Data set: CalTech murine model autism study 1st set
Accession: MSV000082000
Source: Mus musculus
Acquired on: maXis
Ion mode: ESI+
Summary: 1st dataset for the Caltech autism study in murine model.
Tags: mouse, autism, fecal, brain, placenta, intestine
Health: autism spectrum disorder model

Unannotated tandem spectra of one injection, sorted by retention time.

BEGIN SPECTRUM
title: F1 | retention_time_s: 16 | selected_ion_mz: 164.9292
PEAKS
86.0333 50;
96.9161 70;
104.9883 41;
120.9673 43;
142.0347 57;
164.9273 100
END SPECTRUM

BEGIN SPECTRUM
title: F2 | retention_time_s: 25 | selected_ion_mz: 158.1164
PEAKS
88.0402 2;
98.9741 8;
101.0570 3;
111.0740 2;
116.0452 1;
116.9616 1;
116.9858 3;
123.8852 2;
125.8793 1;
129.9903 1;
131.0210 1;
131.0326 1;
134.9977 2;
150.9668 1;
158.1167 100
END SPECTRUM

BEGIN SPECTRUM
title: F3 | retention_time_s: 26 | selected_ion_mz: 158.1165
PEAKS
98.9743 3;
99.0081 1;
101.0577 5;
111.0686 1;
114.9633 1;
116.9835 3;
131.0186 1;
134.9956 4;
140.1036 1;
142.9501 1;
150.9706 2;
151.9725 1;
152.9602 1;
158.1169 100
END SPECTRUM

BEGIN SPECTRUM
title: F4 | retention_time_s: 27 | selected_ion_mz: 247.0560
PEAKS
86.0968 96;
116.0735 100;
116.9639 69;
126.0522 42;
127.0376 39;
129.0150 42;
130.0456 42;
132.1034 70;
138.9793 42;
144.0651 36;
144.9845 36;
158.9746 70;
174.9991 41;
187.0310 38;
189.0555 50;
200.0704 38;
204.9769 53;
205.9649 38;
205.9872 41;
207.0144 39;
229.0789 49;
247.0536 95
END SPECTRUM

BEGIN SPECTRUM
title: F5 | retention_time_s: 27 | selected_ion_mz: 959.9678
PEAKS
123.0580 6;
127.0376 9;
130.0502 6;
136.0605 6;
137.0454 9;
184.0713 6;
249.0580 6;
254.0576 6;
269.0914 9;
291.1039 6;
307.0413 6;
324.0217 13;
325.1149 9;
348.0715 12;
370.0433 11;
389.0226 6;
471.0580 6;
542.0642 6;
652.0696 7;
794.0787 6;
881.3498 6;
959.9678 100
END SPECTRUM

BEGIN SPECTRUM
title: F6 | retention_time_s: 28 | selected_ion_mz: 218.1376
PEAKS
85.0273 37;
86.0986 5;
89.1039 3;
98.9743 26;
99.0457 3;
99.9759 3;
100.9879 3;
101.0220 3;
116.9856 11;
128.9875 4;
130.0517 4;
132.1039 6;
133.0206 4;
133.9629 4;
140.9603 3;
156.9774 10;
158.1143 3;
158.9904 3;
159.0650 4;
174.0753 5;
174.9908 8;
218.1391 100
END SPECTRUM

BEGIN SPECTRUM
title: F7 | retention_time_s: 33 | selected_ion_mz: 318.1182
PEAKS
104.0712 12;
113.0285 10;
120.0801 21;
127.0327 9;
132.1077 9;
136.0737 23;
137.0442 100;
147.0396 11;
147.0763 9;
153.0319 10;
154.0807 10;
156.0701 12;
165.0534 43;
175.0586 11;
180.1043 11;
182.0820 95;
188.0644 16;
192.0440 9;
275.0111 11;
281.0771 12;
293.0014 10;
295.9418 10
END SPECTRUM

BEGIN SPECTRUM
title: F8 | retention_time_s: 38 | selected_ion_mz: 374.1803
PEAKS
86.0930 3;
120.0799 73;
121.0810 5;
123.0558 4;
132.1006 28;
133.0986 2;
136.0622 6;
147.0716 2;
149.0612 3;
163.1095 2;
164.0102 2;
166.0847 100;
167.0852 12;
182.9665 1;
184.9883 2;
206.0591 3;
241.9339 2;
244.0098 2;
254.8986 1;
275.1548 2;
281.0704 2;
348.0028 2
END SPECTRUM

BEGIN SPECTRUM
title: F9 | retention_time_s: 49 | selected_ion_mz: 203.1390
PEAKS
85.0258 38;
86.0952 100;
98.0620 15;
98.9744 35;
132.1012 10;
142.0325 16;
143.0295 12;
144.9790 18;
148.0475 11;
155.9722 35;
156.9836 14;
158.9740 18;
161.0304 12;
164.9857 14;
174.0024 21;
176.0366 12;
176.9822 41;
178.9752 27;
179.9816 11;
181.0309 14;
190.0291 18;
203.1397 86
END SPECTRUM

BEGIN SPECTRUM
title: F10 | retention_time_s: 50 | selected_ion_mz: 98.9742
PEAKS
80.9721 4;
98.9751 100
END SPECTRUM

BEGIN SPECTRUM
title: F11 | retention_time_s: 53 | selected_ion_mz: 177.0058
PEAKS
84.0788 9;
98.9739 100;
101.0026 9;
113.0955 6;
115.0563 9;
116.9861 13;
133.9591 6;
134.9452 9;
142.0322 10;
149.0171 9;
150.0161 9;
151.0148 8;
152.9707 6;
153.9351 9;
158.0833 7;
158.9954 38;
160.0760 67;
160.9509 7;
167.0221 6;
173.9815 9;
175.0211 7;
177.0084 51
END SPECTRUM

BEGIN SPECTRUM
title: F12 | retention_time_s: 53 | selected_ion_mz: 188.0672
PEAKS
86.0959 29;
98.9746 54;
99.9752 6;
116.9580 8;
116.9853 9;
118.9434 6;
119.0009 10;
119.9812 6;
128.9847 14;
129.0981 8;
132.1013 14;
141.0012 8;
141.0979 7;
143.0031 16;
143.1150 20;
145.0041 8;
146.0114 8;
161.0068 15;
171.1115 7;
172.0862 8;
179.0159 8;
188.0689 100
END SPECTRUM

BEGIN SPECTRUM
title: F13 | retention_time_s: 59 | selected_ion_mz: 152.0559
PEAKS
85.9833 9;
119.9906 8;
129.0698 8;
132.9568 5;
135.0018 5;
135.0272 19;
136.0232 6;
148.9767 5;
152.0540 100
END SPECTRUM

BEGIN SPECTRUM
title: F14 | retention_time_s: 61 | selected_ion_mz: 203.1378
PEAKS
84.9954 8;
86.0945 100;
87.0993 11;
98.9747 20;
113.0240 12;
129.1371 7;
132.1006 25;
132.9564 15;
142.9495 8;
144.0672 8;
155.9723 13;
158.9714 11;
160.9510 12;
161.0247 11;
161.9996 8;
162.9888 8;
174.9854 10;
175.0277 10;
175.1130 7;
177.0024 10;
195.0164 9;
203.1402 82
END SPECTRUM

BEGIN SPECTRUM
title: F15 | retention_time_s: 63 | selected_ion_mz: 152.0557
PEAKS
110.0393 3;
131.0161 4;
132.9559 4;
134.9569 3;
135.0279 12;
135.0701 4;
135.0981 4;
152.0564 100
END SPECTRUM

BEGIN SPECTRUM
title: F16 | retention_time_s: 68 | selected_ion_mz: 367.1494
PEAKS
130.0611 8;
137.0465 18;
144.0769 6;
156.0810 13;
158.0919 8;
169.0817 6;
170.0585 10;
174.9881 6;
184.0769 14;
192.9773 14;
202.0873 11;
229.0969 16;
230.0825 41;
235.0125 10;
247.1072 16;
253.0259 13;
254.9794 6;
296.0979 7;
314.1063 13;
331.1296 7;
350.1244 13;
367.1502 100
END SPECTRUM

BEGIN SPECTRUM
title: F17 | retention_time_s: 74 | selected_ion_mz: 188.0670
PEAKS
86.0958 2;
98.9737 13;
99.9777 3;
116.9619 2;
116.9881 3;
128.9879 2;
132.1027 5;
134.9896 2;
142.9991 11;
143.1140 10;
145.0040 3;
161.0138 3;
163.1099 2;
163.9578 2;
165.0038 3;
165.0369 2;
169.0796 2;
169.1977 1;
177.0283 2;
178.0096 2;
183.0255 2;
188.0667 100
END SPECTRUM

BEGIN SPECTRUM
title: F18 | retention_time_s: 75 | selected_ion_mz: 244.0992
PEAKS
98.9742 28;
120.0785 86;
132.0670 13;
132.9557 32;
140.9539 10;
144.0611 10;
158.9740 26;
158.9973 17;
162.9890 20;
165.1034 20;
166.0871 100;
172.9704 11;
173.9848 10;
176.9891 13;
182.9577 15;
186.1492 15;
193.0593 11;
201.1211 12;
204.9716 15;
221.9966 10;
225.1331 11;
239.9866 12
END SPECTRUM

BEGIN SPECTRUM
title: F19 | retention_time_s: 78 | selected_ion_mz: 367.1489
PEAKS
97.0297 9;
130.0671 9;
144.0803 18;
145.0507 7;
156.0809 20;
157.0845 10;
158.0947 16;
168.0768 13;
184.0755 34;
188.0666 11;
202.0811 17;
212.0706 12;
229.1006 17;
230.0797 66;
247.1082 34;
276.1275 11;
284.0988 7;
314.0974 10;
332.1134 21;
349.1439 16;
350.1380 10;
367.1482 100
END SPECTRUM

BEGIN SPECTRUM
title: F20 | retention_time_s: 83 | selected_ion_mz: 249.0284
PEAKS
85.0290 12;
98.9734 43;
100.9888 10;
115.9848 12;
116.9836 8;
133.1121 15;
137.0473 8;
145.0356 9;
146.0043 10;
175.1199 7;
184.0418 7;
189.0052 100;
191.9649 12;
201.1259 9;
206.9924 15;
207.0140 61;
214.0105 7;
225.0244 19;
230.1161 10;
231.0988 8;
239.0216 12;
247.1259 10
END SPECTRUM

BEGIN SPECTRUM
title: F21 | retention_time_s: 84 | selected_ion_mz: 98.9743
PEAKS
97.9672 9;
97.9959 6;
98.9757 100;
99.0431 3;
99.0891 3
END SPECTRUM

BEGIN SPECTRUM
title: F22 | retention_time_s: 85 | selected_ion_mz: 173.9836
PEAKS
84.9570 9;
86.0062 16;
86.0294 6;
111.9833 20;
114.9464 10;
116.9716 6;
118.9968 7;
128.0125 10;
129.9945 7;
132.0134 10;
132.9566 43;
133.0019 8;
134.9950 7;
136.9551 8;
142.9507 11;
146.9920 29;
149.9855 6;
150.9688 36;
154.9841 6;
155.9739 93;
157.0067 19;
173.9845 100
END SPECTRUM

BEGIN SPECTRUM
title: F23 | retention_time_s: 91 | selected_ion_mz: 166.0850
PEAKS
84.9601 8;
102.9681 4;
115.9714 7;
120.0788 52;
121.0833 7;
125.9821 5;
126.9902 10;
128.9753 9;
141.0325 16;
142.9803 5;
143.9957 13;
149.0396 11;
150.0609 11;
156.0258 10;
157.9979 9;
162.0053 7;
166.0819 100
END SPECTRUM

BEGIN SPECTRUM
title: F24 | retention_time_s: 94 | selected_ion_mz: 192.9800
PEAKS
104.0408 16;
127.0257 10;
130.9624 17;
132.9564 100;
133.9652 15;
135.0433 20;
142.9527 26;
146.0770 10;
147.0014 15;
148.9691 44;
149.0190 15;
150.9659 20;
151.9450 12;
155.9766 14;
164.0501 12;
171.9940 13;
173.9647 9;
174.0197 23;
174.9789 63;
175.1142 17;
177.0058 17;
186.9994 15
END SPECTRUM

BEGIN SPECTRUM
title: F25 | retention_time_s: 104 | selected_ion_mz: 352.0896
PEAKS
90.9032 11;
97.0273 24;
112.0253 11;
112.0499 100;
113.0527 8;
118.9187 15;
155.9580 8;
180.0202 7;
189.1678 14;
198.8859 8;
201.0844 9;
202.9778 10;
206.8930 8;
208.0915 10;
218.9482 8;
232.0886 9;
254.0188 10;
277.9388 8;
277.9924 11;
293.1854 15;
322.0432 8;
333.0127 9
END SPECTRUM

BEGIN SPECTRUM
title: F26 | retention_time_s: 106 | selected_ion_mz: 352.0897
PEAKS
97.0251 32;
112.0500 100;
113.0536 9;
119.0543 10;
136.0767 8;
148.0386 7;
185.9846 7;
231.9620 7;
234.9872 7;
237.0218 12;
241.0450 12;
242.0475 7;
262.9702 8;
263.0368 9;
264.0082 13;
267.8854 8;
279.0633 7;
281.0453 9;
305.9710 8;
312.1140 10;
345.6525 7;
350.1693 8
END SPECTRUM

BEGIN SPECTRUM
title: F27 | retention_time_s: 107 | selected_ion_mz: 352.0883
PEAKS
97.0271 34;
112.0495 100;
113.0532 9;
130.9997 5;
136.9501 7;
158.9931 5;
162.8898 6;
192.9790 7;
222.0397 6;
242.9982 5;
245.1153 5;
264.9011 6;
279.0892 5;
281.0917 7;
291.0030 6;
293.0398 6;
308.0378 11;
309.9930 8;
315.8793 8;
326.9507 7;
335.0456 5;
352.0835 7
END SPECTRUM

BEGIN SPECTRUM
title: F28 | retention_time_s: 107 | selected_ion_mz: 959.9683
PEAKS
159.0305 12;
226.9097 9;
285.0833 10;
307.0144 9;
344.6927 13;
410.8267 9;
417.5131 10;
482.0393 11;
525.0821 12;
593.0107 8;
680.9886 8;
702.9382 10;
711.7674 9;
728.7888 10;
745.4473 10;
776.7474 8;
777.9606 8;
804.9182 8;
884.9941 7;
891.5062 7;
922.0173 7;
959.9677 100
END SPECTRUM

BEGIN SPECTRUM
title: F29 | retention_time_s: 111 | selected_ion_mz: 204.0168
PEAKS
84.9587 21;
98.9524 9;
98.9742 86;
98.9922 12;
102.9662 14;
116.9838 19;
128.0159 28;
130.9575 12;
130.9990 10;
132.9576 26;
133.0598 12;
134.9972 12;
143.9978 9;
144.9871 11;
158.9735 51;
161.0127 10;
163.0161 15;
176.9847 100;
180.9869 14;
187.1100 10;
200.0205 11;
201.1698 11
END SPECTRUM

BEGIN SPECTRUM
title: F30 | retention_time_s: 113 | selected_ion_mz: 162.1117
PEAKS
92.9467 9;
95.0150 8;
98.9713 23;
100.9992 9;
116.9612 8;
116.9861 14;
118.9381 8;
120.0223 9;
121.9978 20;
125.0949 10;
127.0362 18;
128.9335 10;
130.0110 10;
130.9998 21;
139.0164 7;
142.9876 10;
143.9614 8;
144.9794 24;
145.0060 12;
146.9898 8;
148.0628 11;
162.1132 100
END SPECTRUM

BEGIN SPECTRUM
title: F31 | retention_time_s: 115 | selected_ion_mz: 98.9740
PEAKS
98.9752 100
END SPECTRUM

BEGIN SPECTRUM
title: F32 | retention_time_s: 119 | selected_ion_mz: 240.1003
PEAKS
98.9752 4;
120.0035 4;
139.9987 8;
145.0640 5;
168.0770 4;
179.0449 3;
182.0832 3;
182.9462 5;
188.9787 5;
197.0019 4;
210.9996 3;
212.0006 3;
216.0051 3;
240.1000 100
END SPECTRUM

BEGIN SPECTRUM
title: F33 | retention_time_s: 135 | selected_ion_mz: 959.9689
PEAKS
243.0773 12;
269.0297 10;
321.0936 7;
327.0345 10;
422.0051 15;
439.1428 7;
489.8788 9;
523.8222 10;
543.9902 8;
596.8423 7;
648.0142 8;
649.4422 8;
651.4423 11;
709.0239 14;
713.2071 10;
729.6699 8;
739.8671 7;
795.9790 7;
871.3965 7;
922.0133 17;
957.9869 23;
959.9628 100
END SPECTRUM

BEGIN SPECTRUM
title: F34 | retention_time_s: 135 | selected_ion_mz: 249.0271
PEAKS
84.9576 7;
98.9735 36;
119.0337 8;
130.9977 5;
136.0556 26;
142.9985 18;
158.9703 5;
160.9888 8;
168.9480 7;
173.9870 4;
178.9759 6;
184.9888 8;
189.0066 100;
193.0575 10;
207.0186 60;
212.1030 8;
220.9874 5;
225.0319 17;
227.0281 8;
231.1282 9;
232.0779 6
END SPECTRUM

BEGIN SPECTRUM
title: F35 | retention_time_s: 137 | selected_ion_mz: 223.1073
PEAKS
98.9725 6;
120.0813 100;
122.9759 13;
132.0125 13;
134.9429 7;
137.0554 14;
157.0986 9;
158.9747 10;
158.9981 14;
165.0222 14;
176.9850 18;
180.0013 11;
180.9942 10;
183.0335 15;
191.9594 11;
195.0111 7;
205.0017 8;
205.0317 11;
205.1487 20;
206.0864 13;
207.0248 10;
223.1087 53
END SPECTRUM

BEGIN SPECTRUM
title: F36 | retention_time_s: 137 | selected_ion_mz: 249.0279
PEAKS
98.9761 26;
100.9869 7;
136.0621 30;
143.0008 14;
146.9576 10;
158.9963 11;
160.9725 7;
164.9861 10;
179.0082 6;
184.9866 8;
187.1275 9;
189.0043 63;
191.0202 9;
202.9966 8;
204.9631 6;
206.9753 15;
207.0146 100;
207.9584 11;
223.0376 9;
224.9923 16;
225.0315 8;
225.9607 8
END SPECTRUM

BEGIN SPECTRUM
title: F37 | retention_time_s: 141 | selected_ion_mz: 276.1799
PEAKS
85.0602 15;
91.0458 10;
98.9732 19;
113.0185 11;
129.9912 12;
132.9614 24;
149.0158 12;
150.9657 12;
155.9707 31;
158.9888 23;
177.0047 12;
185.9879 14;
188.0329 14;
189.0055 15;
190.0730 12;
191.9859 11;
193.9949 12;
196.9924 12;
207.0213 19;
217.9914 15;
251.2078 13;
276.1783 100
END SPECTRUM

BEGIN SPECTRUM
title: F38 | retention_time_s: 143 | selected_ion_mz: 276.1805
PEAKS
86.0320 10;
98.9736 30;
135.0037 10;
155.9727 11;
159.9249 11;
171.9825 11;
174.9658 15;
177.0100 10;
185.9521 9;
188.0668 9;
191.9921 9;
200.8692 11;
200.9852 10;
203.0226 11;
204.9214 13;
208.9905 11;
214.0480 11;
215.9958 10;
219.0233 11;
233.0082 14;
257.9772 15;
276.1818 100
END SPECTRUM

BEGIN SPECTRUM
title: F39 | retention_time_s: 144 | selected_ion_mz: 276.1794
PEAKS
86.0316 13;
151.1117 18;
155.9740 16;
158.9939 19;
173.9856 18;
174.9522 14;
186.0376 15;
189.0045 16;
192.9716 17;
207.0136 19;
214.9272 16;
215.0668 14;
215.9958 14;
219.0186 24;
230.1086 15;
234.0675 15;
237.0250 16;
241.0721 14;
251.9912 24;
253.9774 18;
255.0116 20;
276.1815 100
END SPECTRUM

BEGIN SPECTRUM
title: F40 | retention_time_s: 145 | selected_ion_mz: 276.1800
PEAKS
98.9736 19;
144.9542 9;
149.9773 6;
154.9400 8;
161.9849 8;
162.1143 7;
166.9624 7;
172.9518 6;
173.9870 6;
177.0012 10;
189.0091 10;
195.0240 7;
201.0439 9;
202.0461 7;
205.9595 9;
207.0166 9;
212.0717 5;
215.9936 5;
216.9772 9;
218.0588 11;
255.0034 8;
276.1788 100
END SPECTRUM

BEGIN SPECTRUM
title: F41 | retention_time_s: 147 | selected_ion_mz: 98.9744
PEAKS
97.9621 4;
98.9498 5;
98.9745 100
END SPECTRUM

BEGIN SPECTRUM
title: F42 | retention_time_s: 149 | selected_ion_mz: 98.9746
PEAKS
98.9747 100
END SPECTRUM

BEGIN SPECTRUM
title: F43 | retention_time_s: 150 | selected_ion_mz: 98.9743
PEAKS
98.9746 100
END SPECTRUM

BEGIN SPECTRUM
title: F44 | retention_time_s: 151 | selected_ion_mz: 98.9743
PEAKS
80.9730 4;
98.9744 100
END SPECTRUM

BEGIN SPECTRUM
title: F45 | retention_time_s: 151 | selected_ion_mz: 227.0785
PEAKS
98.9764 19;
140.0009 10;
143.9994 11;
148.0468 15;
153.0822 14;
158.0134 17;
162.0880 11;
174.9859 9;
180.9997 14;
181.0989 10;
185.9164 7;
194.8301 5;
202.9896 12;
208.0195 6;
210.9313 12;
216.9101 10;
227.0798 100
END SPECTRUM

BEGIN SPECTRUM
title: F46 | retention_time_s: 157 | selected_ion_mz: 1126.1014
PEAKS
146.0536 4;
159.0950 3;
160.0735 4;
187.8897 3;
188.0677 56;
189.0744 6;
203.0513 2;
205.0966 100;
206.0993 10;
365.1110 3;
547.0212 3;
554.4888 4;
621.5719 3;
655.3635 3;
780.0954 3;
789.9799 3;
867.4047 4;
921.6990 2;
921.9331 3;
922.0045 41;
923.0086 7;
1049.3741 3
END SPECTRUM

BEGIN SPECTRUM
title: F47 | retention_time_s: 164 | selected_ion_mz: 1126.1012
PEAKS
82.9453 2;
144.0782 4;
146.0580 7;
188.0072 2;
188.0694 71;
189.0729 12;
205.0576 3;
205.0959 100;
206.0990 13;
228.0786 2;
242.1066 2;
657.9308 2;
663.8673 2;
677.9740 2;
904.2327 2;
921.8422 2;
922.0087 30;
923.0064 8;
924.0163 3;
933.3342 2;
973.4594 2;
993.9410 2
END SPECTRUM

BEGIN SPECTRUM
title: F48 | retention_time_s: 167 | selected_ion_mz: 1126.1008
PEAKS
136.0645 2;
142.0633 2;
146.0578 5;
147.0643 3;
187.9326 2;
188.0704 55;
189.0749 5;
204.9532 1;
205.0522 3;
205.0965 100;
206.0638 1;
206.0972 13;
207.1012 2;
709.6729 2;
798.6399 2;
815.4502 2;
821.9915 2;
922.0099 29;
922.6323 2;
923.0057 7;
924.0231 3;
932.9031 2
END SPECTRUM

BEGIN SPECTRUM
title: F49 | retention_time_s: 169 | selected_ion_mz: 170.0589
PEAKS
100.9907 11;
115.0539 18;
124.0229 9;
128.0218 15;
128.9548 13;
128.9826 9;
130.9920 6;
142.0332 10;
142.0626 11;
149.0035 11;
159.0556 8;
160.0405 11;
170.0579 100
END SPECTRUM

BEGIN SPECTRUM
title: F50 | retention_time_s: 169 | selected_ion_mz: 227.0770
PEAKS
84.9572 7;
96.0034 8;
98.9769 12;
113.9634 7;
131.0052 13;
142.9600 10;
144.9035 10;
146.9753 8;
157.0140 6;
158.0095 11;
165.0197 5;
166.9507 6;
168.9240 9;
184.9907 15;
197.9577 11;
209.0935 10;
210.0449 5;
216.9645 9;
227.0755 100
END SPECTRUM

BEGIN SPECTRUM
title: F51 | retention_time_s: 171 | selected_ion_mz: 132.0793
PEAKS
84.9583 6;
86.0957 22;
108.9104 4;
108.9584 4;
117.0568 10;
128.0206 8;
130.0665 7;
132.0783 100
END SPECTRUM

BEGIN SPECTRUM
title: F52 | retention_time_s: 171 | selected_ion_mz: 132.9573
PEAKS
86.0940 98;
105.0688 40;
116.0552 44;
116.9451 48;
117.0566 44;
121.9983 44;
130.0575 98;
132.9540 100
END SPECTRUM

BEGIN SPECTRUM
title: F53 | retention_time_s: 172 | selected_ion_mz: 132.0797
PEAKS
84.9603 7;
86.0866 9;
90.0538 8;
112.9900 6;
117.0590 9;
118.0566 10;
132.0783 100
END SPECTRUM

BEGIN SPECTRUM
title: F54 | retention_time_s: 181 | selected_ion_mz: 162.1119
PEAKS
83.0201 7;
85.0625 4;
98.9586 7;
98.9756 7;
102.0897 6;
102.9932 11;
116.9558 6;
120.9767 5;
121.0081 4;
149.0465 7;
149.1440 4;
150.0706 14;
150.9914 7;
162.1097 100
END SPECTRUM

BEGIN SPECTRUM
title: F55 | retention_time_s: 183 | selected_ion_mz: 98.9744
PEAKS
80.9445 6;
87.0043 20;
98.9752 100
END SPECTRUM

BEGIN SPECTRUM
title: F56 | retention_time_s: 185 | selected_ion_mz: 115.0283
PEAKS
76.9316 100;
90.9461 54;
105.9342 86
END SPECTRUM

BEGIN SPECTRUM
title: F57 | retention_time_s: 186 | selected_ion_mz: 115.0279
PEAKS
82.9801 47;
97.9663 35;
98.9330 100;
100.9426 98;
110.9753 57
END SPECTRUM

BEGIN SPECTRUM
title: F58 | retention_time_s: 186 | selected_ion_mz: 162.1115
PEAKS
79.0507 10;
101.0979 8;
102.0929 6;
103.0319 10;
111.1146 10;
122.0206 5;
129.0185 9;
132.9837 8;
150.0230 11;
150.9647 5;
158.9182 12;
162.1116 100
END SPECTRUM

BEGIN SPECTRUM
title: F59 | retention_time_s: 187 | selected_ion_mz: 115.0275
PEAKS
90.9433 100;
92.0249 70;
100.9395 60;
113.0221 30
END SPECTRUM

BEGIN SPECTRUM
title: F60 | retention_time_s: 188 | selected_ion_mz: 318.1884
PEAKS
76.0160 64;
84.0409 70;
86.0959 66;
102.0533 56;
104.0694 54;
115.0715 87;
116.0704 59;
130.0455 69;
132.0448 56;
148.0575 74;
156.0947 62;
185.0471 66;
187.0670 72;
203.0963 100;
204.0757 61;
223.0908 77;
229.1224 62;
241.1222 61;
281.0410 67;
281.1426 97;
286.1766 57;
293.1963 64
END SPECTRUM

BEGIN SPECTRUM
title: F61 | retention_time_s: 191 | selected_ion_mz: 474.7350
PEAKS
129.1008 24;
136.0452 14;
145.0597 17;
150.0732 16;
177.0795 16;
179.0778 14;
185.0900 14;
185.1631 30;
213.1628 70;
236.0621 38;
291.1094 14;
337.0698 14;
423.0663 14;
440.1971 14;
450.4633 19;
462.1821 21;
464.6968 22;
465.7284 21;
471.7388 21;
472.2372 29;
472.7277 16;
474.7401 100
END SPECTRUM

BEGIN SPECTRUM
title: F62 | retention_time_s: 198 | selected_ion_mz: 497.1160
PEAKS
86.0995 12;
130.0478 34;
136.0597 100;
137.0590 26;
155.0832 13;
207.1051 13;
213.0872 17;
231.0493 18;
232.0801 12;
258.0451 14;
268.1564 15;
293.1038 13;
320.0468 15;
348.0664 38;
398.1996 14;
408.1512 15;
428.0300 57;
437.1523 13;
494.1574 25;
494.2258 13;
494.2679 17;
497.1209 83
END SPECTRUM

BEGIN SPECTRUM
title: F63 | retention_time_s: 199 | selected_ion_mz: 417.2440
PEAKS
84.0428 7;
87.0966 8;
101.0689 9;
111.0891 9;
127.0883 9;
129.0974 9;
156.1130 7;
158.0932 10;
175.1215 11;
182.1274 7;
185.1618 20;
187.1021 9;
222.8743 10;
225.1267 9;
286.2020 7;
344.2013 8;
358.2102 7;
407.7037 7;
414.8839 12;
415.0295 8;
415.2170 25;
417.2434 100
END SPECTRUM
